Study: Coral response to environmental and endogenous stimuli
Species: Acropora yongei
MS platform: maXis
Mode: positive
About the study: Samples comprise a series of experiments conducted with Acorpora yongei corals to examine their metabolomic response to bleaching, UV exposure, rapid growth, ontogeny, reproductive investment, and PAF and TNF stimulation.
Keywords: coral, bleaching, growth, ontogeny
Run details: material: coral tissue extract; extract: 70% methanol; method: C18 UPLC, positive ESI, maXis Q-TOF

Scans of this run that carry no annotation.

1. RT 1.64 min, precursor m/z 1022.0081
101.005 (12), 198.017 (17), 253.139 (11), 749.732 (10), 822.667 (8), 844.911 (5), 929.069 (6), 944.001 (100), 944.730 (8), 946.364 (5), 995.354 (8)

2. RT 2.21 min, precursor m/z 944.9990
145.044 (44), 253.170 (30), 691.089 (25), 697.686 (24), 733.162 (40), 737.798 (39), 745.412 (17), 787.636 (19), 867.658 (28), 872.701 (18), 944.987 (100)

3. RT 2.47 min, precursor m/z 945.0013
557.784 (97), 561.042 (25), 571.841 (43), 580.995 (54), 704.648 (35), 777.693 (96), 814.560 (79), 944.996 (100)

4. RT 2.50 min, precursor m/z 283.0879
109.097 (11), 119.032 (16), 134.940 (12), 136.061 (100), 137.063 (18), 145.064 (11), 169.865 (12), 175.142 (12), 179.224 (11), 180.987 (12), 208.883 (14), 218.897 (15), 221.887 (13), 229.948 (11), 242.999 (15), 244.917 (11), 273.190 (13), 280.938 (12)

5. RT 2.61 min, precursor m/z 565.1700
87.123 (10), 136.062 (100), 137.063 (9), 161.057 (11), 216.085 (25), 216.955 (7), 234.102 (11), 263.079 (8), 298.098 (11), 307.130 (9), 324.181 (13), 332.073 (33), 333.078 (9), 379.114 (8), 380.856 (10), 382.847 (8), 401.846 (14), 424.801 (11)

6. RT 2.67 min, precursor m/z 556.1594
126.065 (16), 129.100 (13), 136.060 (100), 177.097 (17), 195.024 (11), 216.092 (14), 221.073 (11), 308.908 (13), 321.104 (15), 324.185 (11), 331.090 (27), 334.893 (12), 366.210 (15), 369.447 (14), 403.731 (16), 439.408 (16), 459.003 (12), 529.303 (17)

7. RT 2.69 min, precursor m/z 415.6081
112.050 (95), 113.053 (42), 136.063 (100), 156.068 (22), 171.115 (20), 187.107 (22), 192.077 (31), 203.156 (21), 216.090 (34), 217.099 (21), 231.100 (20), 256.089 (19), 258.077 (20), 262.002 (21), 290.058 (35), 318.154 (20), 325.372 (21), 372.744 (20)

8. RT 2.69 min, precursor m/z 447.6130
110.072 (33), 111.094 (19), 136.063 (100), 137.063 (18), 152.056 (61), 154.061 (19), 188.061 (18), 199.111 (19), 216.086 (35), 232.084 (18), 327.198 (20), 332.072 (52), 376.040 (20), 390.451 (20), 393.863 (24), 400.288 (20), 404.379 (19), 437.245 (21)

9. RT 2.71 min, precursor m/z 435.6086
110.033 (12), 112.049 (100), 113.050 (12), 135.032 (11), 136.061 (65), 152.056 (75), 161.058 (14), 215.983 (11), 216.090 (21), 229.136 (11), 266.002 (11), 296.129 (11), 332.072 (26), 357.673 (11), 393.386 (12), 401.104 (11), 409.019 (11), 433.309 (12)

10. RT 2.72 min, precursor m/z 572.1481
110.029 (8), 135.028 (8), 136.059 (16), 152.056 (100), 152.096 (8), 153.062 (14), 154.019 (8), 207.081 (14), 226.090 (8), 227.156 (9), 267.080 (9), 282.147 (8), 305.110 (8), 324.067 (9), 372.049 (9), 397.137 (9), 400.200 (10), 410.784 (8)

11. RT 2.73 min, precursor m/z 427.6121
112.051 (20), 129.104 (18), 136.061 (100), 137.059 (9), 152.060 (12), 192.078 (16), 197.129 (9), 216.088 (25), 217.093 (24), 297.902 (7), 301.140 (8), 329.853 (8), 332.087 (10), 358.207 (7), 390.702 (8), 393.702 (8), 397.022 (8), 417.259 (7)

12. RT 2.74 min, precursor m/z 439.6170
117.073 (5), 129.103 (5), 136.062 (100), 137.062 (14), 144.078 (5), 161.055 (7), 184.072 (5), 216.087 (20), 217.090 (10), 222.151 (5), 231.100 (5), 250.042 (5), 328.023 (5), 332.075 (21), 387.209 (5), 390.238 (5), 394.087 (5), 412.089 (5)

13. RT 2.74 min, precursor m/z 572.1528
112.049 (17), 125.033 (7), 127.047 (6), 135.035 (6), 136.061 (24), 152.057 (100), 153.062 (8), 154.056 (5), 156.060 (6), 172.072 (6), 207.075 (11), 229.137 (6), 328.081 (6), 328.185 (8), 356.233 (6), 388.197 (8), 459.016 (6), 552.093 (6)

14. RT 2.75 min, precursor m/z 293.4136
93.071 (12), 115.964 (13), 119.037 (14), 136.062 (100), 141.051 (14), 145.102 (13), 152.061 (13), 154.934 (14), 157.051 (16), 168.078 (15), 176.076 (14), 178.067 (13), 205.135 (13), 237.119 (14), 244.164 (13), 248.073 (13), 253.161 (13), 254.115 (13)

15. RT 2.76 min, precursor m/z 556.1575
119.043 (10), 127.051 (14), 128.044 (11), 129.103 (12), 136.061 (100), 137.064 (18), 153.069 (15), 207.075 (17), 216.083 (10), 247.071 (11), 297.133 (12), 299.126 (11), 301.147 (11), 303.150 (11), 310.217 (11), 386.822 (11), 434.246 (17), 444.201 (13)

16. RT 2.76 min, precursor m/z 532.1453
100.925 (13), 112.050 (100), 113.055 (20), 133.060 (16), 136.065 (25), 149.053 (13), 154.006 (17), 161.065 (12), 168.062 (13), 171.111 (14), 212.062 (12), 225.082 (13), 313.123 (17), 361.000 (13), 374.032 (12), 416.657 (15), 433.947 (12), 447.908 (12)

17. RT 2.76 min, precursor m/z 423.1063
101.069 (11), 112.050 (100), 112.090 (11), 113.053 (21), 127.048 (11), 136.062 (24), 186.115 (12), 199.111 (12), 212.149 (11), 216.086 (53), 262.169 (13), 263.063 (12), 299.212 (12), 300.198 (12), 311.881 (12), 336.669 (11), 343.233 (14), 411.704 (13)

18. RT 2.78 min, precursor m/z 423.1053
95.024 (11), 112.051 (67), 113.052 (10), 115.053 (10), 129.102 (31), 133.104 (10), 136.061 (100), 192.073 (11), 207.072 (11), 216.089 (27), 217.094 (13), 269.127 (11), 277.891 (11), 305.069 (11), 353.878 (11), 387.217 (12), 417.250 (11), 418.691 (10)

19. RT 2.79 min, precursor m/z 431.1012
112.050 (100), 121.086 (21), 127.047 (30), 134.031 (18), 136.065 (20), 147.091 (19), 152.056 (62), 161.093 (19), 192.076 (32), 229.122 (18), 232.084 (27), 235.123 (21), 302.772 (21), 335.184 (17), 355.103 (21), 358.166 (17), 364.009 (18), 390.203 (18)

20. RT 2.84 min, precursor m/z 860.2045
136.060 (100), 185.104 (20), 197.120 (17), 204.090 (19), 207.074 (16), 235.104 (19), 305.056 (41), 305.117 (16), 403.022 (26), 425.010 (20), 483.045 (19), 483.057 (18), 536.098 (24), 632.655 (19), 662.190 (17), 695.334 (16), 858.206 (20), 860.202 (37)

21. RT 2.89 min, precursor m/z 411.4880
99.042 (21), 129.103 (41), 155.010 (16), 184.073 (100), 185.076 (24), 211.130 (40), 216.091 (19), 225.106 (16), 229.142 (30), 283.158 (34), 303.125 (18), 318.115 (16), 336.121 (18), 356.660 (17), 386.974 (21), 387.459 (17), 394.226 (16), 405.204 (17)

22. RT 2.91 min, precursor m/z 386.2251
129.103 (100), 137.061 (37), 157.101 (37), 169.121 (37), 193.111 (34), 197.147 (42), 199.111 (62), 202.064 (41), 212.092 (35), 240.160 (35), 251.116 (35), 254.819 (37), 260.069 (34), 306.115 (44), 311.069 (63), 314.974 (35), 341.189 (35), 374.198 (37)

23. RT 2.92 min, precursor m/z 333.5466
104.053 (27), 110.072 (26), 115.085 (18), 129.101 (100), 170.060 (25), 175.087 (22), 185.164 (36), 199.180 (22), 213.160 (27), 214.057 (17), 226.152 (25), 230.960 (17), 249.162 (20), 257.195 (19), 262.088 (20), 268.174 (17), 281.823 (18), 308.111 (19)

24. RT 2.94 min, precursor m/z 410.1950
102.054 (11), 105.110 (10), 127.033 (10), 142.064 (10), 171.086 (10), 175.068 (9), 184.073 (100), 185.073 (21), 192.078 (9), 228.129 (17), 237.098 (11), 254.150 (10), 284.019 (10), 292.156 (9), 307.032 (10), 320.979 (9), 357.225 (17), 368.877 (10)

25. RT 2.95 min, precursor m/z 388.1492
96.018 (14), 120.080 (19), 129.103 (33), 130.064 (19), 139.030 (14), 156.115 (14), 168.085 (14), 179.065 (14), 201.123 (23), 226.114 (16), 228.147 (15), 234.159 (14), 255.116 (15), 273.131 (16), 275.101 (22), 327.159 (16), 335.207 (14), 388.148 (100)

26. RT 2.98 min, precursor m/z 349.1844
98.063 (8), 110.123 (8), 127.098 (9), 129.102 (13), 135.023 (9), 154.058 (8), 167.101 (8), 169.059 (8), 189.163 (9), 191.117 (8), 205.091 (9), 223.150 (14), 232.060 (11), 241.129 (8), 242.987 (8), 258.090 (9), 318.118 (9), 349.183 (100)

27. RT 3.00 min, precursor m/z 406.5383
120.086 (18), 160.074 (53), 170.058 (25), 184.077 (32), 203.106 (25), 205.135 (18), 210.093 (20), 223.122 (18), 240.114 (17), 257.091 (23), 264.116 (19), 315.663 (17), 333.163 (20), 336.826 (18), 352.143 (18), 400.867 (17), 401.194 (19), 404.227 (100)

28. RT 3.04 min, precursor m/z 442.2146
102.056 (31), 110.072 (47), 125.069 (17), 129.102 (28), 130.083 (17), 130.110 (19), 143.117 (18), 146.064 (31), 152.056 (17), 156.075 (100), 163.143 (17), 184.074 (55), 269.169 (19), 275.141 (20), 316.116 (17), 351.165 (25), 358.678 (17), 381.113 (18)

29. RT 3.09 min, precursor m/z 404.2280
104.107 (100), 111.077 (13), 120.079 (13), 124.023 (13), 131.068 (16), 132.081 (33), 132.100 (48), 170.058 (19), 173.133 (19), 199.061 (14), 226.123 (20), 263.114 (13), 285.093 (16), 306.893 (15), 312.081 (14), 334.947 (15), 341.232 (15), 404.227 (40)

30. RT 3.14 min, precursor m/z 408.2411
118.087 (20), 120.079 (24), 129.101 (28), 172.101 (27), 217.139 (25), 219.154 (25), 243.136 (28), 272.167 (22), 286.151 (21), 321.182 (22), 324.902 (19), 326.076 (19), 333.961 (19), 336.720 (21), 350.705 (28), 387.223 (20), 392.196 (24), 408.238 (100)

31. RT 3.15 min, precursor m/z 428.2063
107.051 (29), 110.068 (29), 115.087 (32), 119.084 (29), 127.028 (29), 129.104 (52), 130.052 (31), 130.092 (46), 136.076 (57), 184.075 (100), 312.121 (43), 336.121 (32), 347.171 (29), 367.197 (30), 368.132 (32), 373.105 (32), 408.271 (40), 428.209 (33)

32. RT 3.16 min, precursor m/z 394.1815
110.068 (8), 120.081 (25), 127.032 (100), 128.037 (16), 129.027 (15), 157.105 (13), 182.046 (8), 185.039 (14), 201.052 (10), 202.067 (22), 226.881 (9), 234.129 (9), 241.120 (8), 253.166 (18), 272.057 (9), 293.096 (9), 304.159 (9), 332.991 (8)

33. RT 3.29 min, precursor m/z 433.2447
110.070 (22), 120.082 (36), 129.098 (22), 169.136 (30), 179.086 (14), 188.070 (18), 189.122 (25), 197.130 (62), 217.136 (65), 218.133 (22), 241.148 (15), 244.140 (14), 245.131 (61), 286.175 (100), 287.184 (20), 344.195 (16), 405.244 (14), 433.242 (33)

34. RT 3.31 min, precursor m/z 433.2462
109.104 (23), 120.080 (78), 129.101 (23), 143.123 (25), 144.067 (42), 169.096 (24), 169.134 (100), 170.111 (25), 170.130 (35), 183.112 (26), 189.122 (31), 197.129 (68), 199.137 (31), 211.075 (29), 217.135 (43), 245.128 (36), 257.087 (25), 286.171 (40)

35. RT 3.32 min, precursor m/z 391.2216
120.082 (100), 122.067 (25), 130.086 (20), 137.094 (19), 139.032 (17), 141.103 (18), 169.018 (17), 175.113 (17), 188.067 (17), 214.040 (18), 228.148 (18), 233.079 (17), 283.091 (20), 299.168 (17), 319.071 (18), 319.096 (22), 327.184 (20), 370.182 (18)

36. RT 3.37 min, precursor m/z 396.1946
120.081 (19), 127.033 (100), 128.041 (20), 129.102 (17), 141.051 (29), 163.117 (32), 200.143 (17), 202.062 (42), 228.117 (17), 240.181 (17), 244.980 (21), 264.155 (17), 332.667 (20), 352.202 (29), 357.115 (19), 370.120 (17), 379.168 (20), 396.190 (20)

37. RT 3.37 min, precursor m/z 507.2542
102.054 (56), 120.080 (100), 129.101 (94), 226.119 (49), 260.201 (55), 300.204 (41), 334.696 (33), 351.254 (38), 375.049 (36), 402.928 (34), 420.962 (33), 423.241 (34), 424.239 (34), 430.108 (40), 433.242 (33), 463.066 (38), 486.248 (36), 505.280 (60)

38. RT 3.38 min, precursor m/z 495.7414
110.070 (36), 120.081 (34), 129.103 (26), 147.048 (32), 159.092 (100), 186.083 (32), 192.067 (56), 243.107 (37), 328.903 (23), 371.203 (23), 377.702 (35), 403.656 (25), 408.223 (24), 482.898 (24), 484.293 (26), 487.593 (25), 488.269 (23), 495.738 (56)

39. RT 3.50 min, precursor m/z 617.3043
120.083 (13), 159.094 (21), 185.134 (11), 340.668 (12), 447.214 (12), 486.233 (12), 524.306 (12), 529.774 (12), 543.286 (16), 549.767 (13), 550.336 (11), 571.831 (12), 585.215 (11), 603.271 (14), 608.793 (18), 612.082 (14), 614.321 (14), 617.306 (100)

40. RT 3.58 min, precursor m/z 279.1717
103.054 (23), 112.107 (17), 120.081 (100), 122.069 (17), 122.089 (18), 131.006 (18), 131.050 (31), 141.074 (17), 149.055 (17), 152.954 (21), 153.054 (19), 155.998 (17), 175.914 (23), 180.008 (17), 185.898 (18), 195.110 (20), 203.070 (19), 229.074 (17)

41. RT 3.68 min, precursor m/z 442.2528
104.108 (56), 120.084 (22), 129.102 (28), 132.103 (36), 137.131 (44), 147.115 (25), 184.073 (100), 185.038 (21), 185.082 (22), 202.045 (21), 207.098 (36), 239.956 (21), 257.100 (23), 257.175 (39), 313.820 (23), 315.084 (21), 328.131 (21), 380.150 (22)

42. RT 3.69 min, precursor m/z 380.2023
107.051 (15), 147.079 (13), 151.145 (12), 171.021 (13), 184.074 (33), 185.043 (13), 202.069 (21), 205.089 (13), 207.089 (13), 218.088 (15), 254.064 (13), 277.138 (14), 283.103 (17), 293.173 (14), 294.275 (15), 347.857 (17), 352.208 (19), 380.198 (100)

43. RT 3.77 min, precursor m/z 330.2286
106.073 (17), 107.092 (21), 109.101 (100), 110.108 (20), 116.982 (18), 127.112 (28), 144.097 (23), 159.081 (22), 163.114 (18), 177.046 (25), 180.074 (27), 181.126 (20), 187.072 (20), 201.980 (18), 232.943 (19), 237.153 (21), 246.915 (21), 257.116 (18)

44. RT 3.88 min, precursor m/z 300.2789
94.041 (9), 103.019 (11), 140.143 (100), 141.145 (9), 168.083 (9), 171.122 (16), 186.149 (25), 187.107 (10), 191.053 (9), 196.040 (9), 225.112 (9), 227.188 (12), 241.083 (11), 263.733 (45), 264.237 (34), 264.741 (11), 276.202 (15), 300.279 (12)

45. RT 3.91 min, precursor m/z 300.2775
101.949 (14), 111.018 (14), 117.075 (17), 130.999 (20), 140.143 (100), 145.097 (15), 148.997 (14), 172.027 (14), 206.911 (15), 209.041 (14), 235.168 (18), 236.054 (13), 237.135 (14), 244.220 (14), 256.057 (14), 257.946 (14), 263.735 (17), 267.002 (16)

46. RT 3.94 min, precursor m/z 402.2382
96.039 (82), 139.112 (88), 155.117 (83), 163.147 (79), 179.046 (82), 179.128 (86), 184.068 (96), 195.072 (92), 202.061 (82), 204.061 (83), 230.042 (90), 271.128 (100), 275.111 (79), 280.167 (86), 317.955 (95), 339.046 (82), 339.974 (82), 357.168 (88)

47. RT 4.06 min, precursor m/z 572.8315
157.066 (23), 197.134 (24), 201.130 (28), 222.111 (33), 250.105 (31), 329.150 (35), 357.951 (27), 424.743 (25), 436.056 (25), 444.319 (23), 448.280 (100), 448.780 (51), 481.176 (24), 497.974 (26), 533.243 (25), 564.337 (28), 571.330 (25), 572.830 (74)

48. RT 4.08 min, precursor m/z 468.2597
103.054 (17), 104.106 (100), 114.027 (17), 117.069 (18), 121.062 (17), 129.101 (21), 132.101 (57), 145.102 (18), 155.013 (19), 157.078 (20), 178.105 (33), 223.096 (18), 223.149 (18), 235.083 (18), 273.072 (18), 316.156 (21), 466.216 (17), 468.254 (67)

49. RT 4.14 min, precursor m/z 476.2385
95.086 (13), 104.105 (12), 107.084 (11), 109.062 (11), 120.077 (11), 125.000 (11), 126.990 (16), 133.058 (14), 157.019 (11), 184.072 (100), 211.071 (14), 219.134 (11), 244.127 (11), 306.085 (11), 332.207 (11), 359.372 (11), 391.033 (11), 401.124 (13)

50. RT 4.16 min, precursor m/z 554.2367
137.058 (25), 197.142 (15), 199.181 (14), 215.142 (23), 234.132 (15), 241.160 (22), 249.184 (18), 250.185 (14), 277.179 (100), 278.181 (23), 301.129 (15), 342.068 (13), 351.216 (21), 368.166 (14), 371.066 (16), 371.212 (16), 414.122 (15), 453.243 (15)

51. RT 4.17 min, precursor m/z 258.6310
105.069 (36), 119.085 (45), 125.011 (30), 126.024 (31), 127.033 (57), 128.037 (82), 129.046 (26), 139.030 (88), 141.048 (36), 143.086 (32), 153.046 (38), 155.049 (28), 156.057 (51), 160.088 (29), 169.107 (32), 185.039 (55), 202.063 (100), 220.108 (28)

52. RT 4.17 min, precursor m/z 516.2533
104.107 (8), 129.100 (7), 141.047 (12), 161.130 (7), 167.029 (7), 202.065 (13), 233.073 (7), 249.149 (8), 369.203 (11), 369.975 (7), 386.019 (7), 401.208 (7), 441.232 (9), 442.231 (8), 443.232 (8), 472.255 (12), 483.772 (8), 516.252 (100)

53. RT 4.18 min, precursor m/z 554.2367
111.043 (14), 137.059 (18), 166.122 (8), 175.145 (7), 200.039 (7), 226.871 (7), 231.171 (14), 242.035 (7), 248.813 (7), 249.185 (26), 277.179 (100), 278.183 (26), 336.212 (11), 351.218 (44), 352.218 (11), 364.209 (8), 369.228 (19), 552.319 (8)

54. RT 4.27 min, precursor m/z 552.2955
99.054 (11), 137.096 (12), 154.095 (12), 171.060 (12), 184.073 (100), 184.111 (11), 185.076 (18), 189.083 (11), 200.107 (12), 201.076 (12), 277.174 (51), 307.148 (11), 336.179 (11), 351.220 (25), 356.105 (12), 362.230 (12), 364.219 (13), 381.178 (11)

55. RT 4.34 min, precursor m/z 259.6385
115.032 (45), 123.077 (71), 126.024 (46), 127.031 (100), 128.039 (53), 128.059 (43), 139.034 (85), 141.050 (38), 145.099 (37), 147.079 (54), 154.052 (41), 156.056 (85), 157.045 (41), 185.037 (45), 202.067 (67), 203.067 (37), 217.161 (43), 223.126 (40)

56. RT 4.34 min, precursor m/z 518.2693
128.040 (10), 129.100 (5), 130.090 (5), 151.072 (5), 184.071 (11), 193.045 (6), 202.065 (17), 224.078 (6), 225.115 (5), 226.009 (5), 240.092 (5), 250.115 (6), 251.136 (6), 283.171 (5), 317.165 (6), 376.029 (5), 474.284 (11), 518.268 (100)

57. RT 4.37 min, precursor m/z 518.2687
91.055 (17), 119.051 (13), 127.033 (13), 128.033 (14), 129.990 (14), 149.072 (13), 165.021 (14), 185.045 (14), 191.114 (15), 202.065 (30), 212.111 (14), 245.052 (14), 327.080 (14), 341.241 (14), 350.957 (14), 370.021 (14), 375.173 (13), 518.265 (100)

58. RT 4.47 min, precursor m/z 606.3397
129.105 (12), 132.104 (10), 149.060 (10), 150.097 (11), 172.051 (12), 184.073 (100), 185.071 (10), 201.050 (12), 218.080 (11), 266.151 (10), 277.139 (11), 379.033 (12), 403.168 (11), 422.167 (10), 446.141 (15), 527.167 (11), 604.278 (12), 606.337 (12)

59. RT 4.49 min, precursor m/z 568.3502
104.107 (47), 132.102 (21), 184.072 (30), 218.094 (16), 226.952 (16), 248.017 (17), 257.087 (16), 268.051 (15), 328.665 (22), 343.034 (16), 362.209 (24), 404.271 (16), 475.205 (16), 532.320 (20), 549.323 (16), 550.338 (71), 551.341 (28), 568.348 (100)

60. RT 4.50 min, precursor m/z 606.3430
104.108 (29), 105.069 (11), 169.090 (13), 173.115 (12), 184.073 (100), 185.076 (16), 187.102 (11), 195.107 (12), 256.105 (11), 310.168 (13), 355.106 (12), 396.174 (18), 415.009 (12), 417.047 (14), 452.977 (14), 504.613 (15), 574.317 (12), 606.340 (13)

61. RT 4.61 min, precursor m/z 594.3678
104.107 (63), 129.136 (20), 132.105 (21), 184.074 (39), 204.042 (22), 209.153 (19), 277.135 (20), 278.182 (21), 321.153 (24), 331.192 (22), 390.163 (26), 433.093 (22), 456.014 (22), 457.114 (23), 558.345 (30), 576.347 (100), 577.345 (81), 594.366 (41)

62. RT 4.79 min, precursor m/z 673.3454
145.054 (16), 161.098 (19), 168.886 (17), 173.134 (20), 175.121 (17), 213.158 (30), 237.161 (22), 239.179 (20), 255.173 (55), 257.186 (59), 331.226 (21), 332.227 (29), 347.223 (53), 348.226 (17), 349.237 (100), 350.243 (21), 373.240 (22), 379.130 (16)

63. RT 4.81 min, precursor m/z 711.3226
104.052 (9), 125.060 (9), 144.102 (10), 150.126 (12), 173.060 (10), 184.074 (11), 223.095 (9), 277.096 (9), 281.078 (10), 292.717 (11), 304.898 (10), 309.114 (9), 329.224 (9), 367.045 (10), 371.212 (11), 455.670 (9), 709.299 (19), 711.319 (100)

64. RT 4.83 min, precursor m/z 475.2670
111.090 (21), 193.053 (23), 194.017 (20), 235.877 (22), 247.134 (27), 253.100 (21), 277.059 (20), 277.145 (21), 280.119 (20), 287.113 (23), 301.074 (20), 323.934 (22), 340.125 (21), 447.222 (24), 456.278 (22), 472.242 (25), 473.249 (32), 475.262 (100)

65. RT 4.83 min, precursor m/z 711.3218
120.078 (9), 128.042 (8), 129.102 (7), 179.043 (7), 257.190 (7), 263.111 (8), 275.128 (7), 343.200 (7), 347.134 (7), 362.124 (8), 364.140 (14), 364.654 (7), 369.198 (8), 531.054 (8), 539.304 (8), 559.544 (7), 709.300 (11), 711.317 (100)

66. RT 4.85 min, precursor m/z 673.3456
120.081 (44), 143.087 (28), 145.049 (31), 157.098 (49), 159.116 (28), 161.131 (29), 163.061 (32), 173.132 (31), 215.139 (29), 215.183 (30), 239.180 (45), 257.190 (100), 331.224 (66), 349.240 (85), 350.244 (31), 445.058 (23), 537.508 (22), 589.249 (33)

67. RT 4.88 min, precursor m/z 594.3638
104.108 (91), 132.101 (49), 135.113 (28), 146.988 (20), 161.055 (20), 173.131 (19), 178.110 (26), 184.073 (22), 303.196 (86), 304.199 (22), 377.231 (42), 378.241 (28), 537.213 (25), 574.325 (27), 575.329 (28), 576.347 (64), 592.344 (73), 594.364 (100)

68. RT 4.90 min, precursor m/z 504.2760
112.038 (23), 144.011 (20), 144.068 (19), 144.102 (17), 162.022 (56), 171.123 (23), 181.164 (21), 214.164 (35), 229.158 (26), 240.182 (41), 245.056 (19), 258.188 (30), 269.179 (19), 300.161 (30), 312.050 (17), 343.203 (100), 344.211 (15), 472.235 (19)

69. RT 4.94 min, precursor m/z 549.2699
104.105 (4), 107.086 (2), 123.078 (2), 201.037 (2), 202.105 (2), 223.015 (2), 232.102 (2), 259.068 (2), 275.198 (2), 313.176 (3), 357.115 (2), 358.123 (4), 377.232 (2), 401.228 (2), 439.147 (2), 534.332 (2), 547.254 (2), 549.269 (100)

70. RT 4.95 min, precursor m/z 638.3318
95.082 (15), 107.049 (15), 121.101 (17), 144.064 (14), 149.102 (15), 177.102 (25), 179.104 (14), 184.072 (100), 241.145 (45), 241.174 (19), 329.241 (21), 355.143 (14), 386.273 (16), 391.151 (15), 403.291 (25), 408.141 (29), 414.272 (18), 435.320 (29)

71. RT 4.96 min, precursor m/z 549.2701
102.070 (3), 156.041 (3), 184.075 (5), 190.056 (3), 221.114 (3), 234.129 (3), 260.085 (3), 293.146 (6), 351.418 (3), 358.124 (3), 367.052 (3), 373.185 (3), 384.375 (4), 387.203 (5), 411.172 (4), 514.748 (3), 534.337 (5), 549.267 (100)

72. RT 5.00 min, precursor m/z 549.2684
105.075 (2), 156.038 (3), 201.037 (3), 259.074 (6), 293.058 (3), 303.194 (4), 311.062 (3), 331.097 (3), 358.122 (8), 359.132 (3), 371.220 (3), 387.212 (5), 441.171 (8), 442.184 (3), 478.368 (2), 533.274 (5), 547.250 (10), 549.267 (100)

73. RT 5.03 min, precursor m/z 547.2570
117.053 (6), 132.088 (6), 184.075 (8), 220.056 (6), 255.165 (7), 259.076 (8), 293.053 (9), 311.063 (11), 311.162 (6), 325.089 (6), 358.126 (8), 385.197 (13), 405.303 (8), 439.144 (7), 455.136 (6), 527.592 (6), 531.259 (6), 547.255 (100)

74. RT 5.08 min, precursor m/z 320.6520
105.002 (26), 136.930 (41), 147.114 (25), 154.946 (24), 167.070 (24), 177.043 (27), 184.074 (100), 195.071 (33), 195.998 (25), 210.968 (36), 221.046 (29), 239.054 (37), 240.100 (35), 254.991 (39), 255.080 (24), 257.068 (28), 288.064 (28), 297.102 (27)
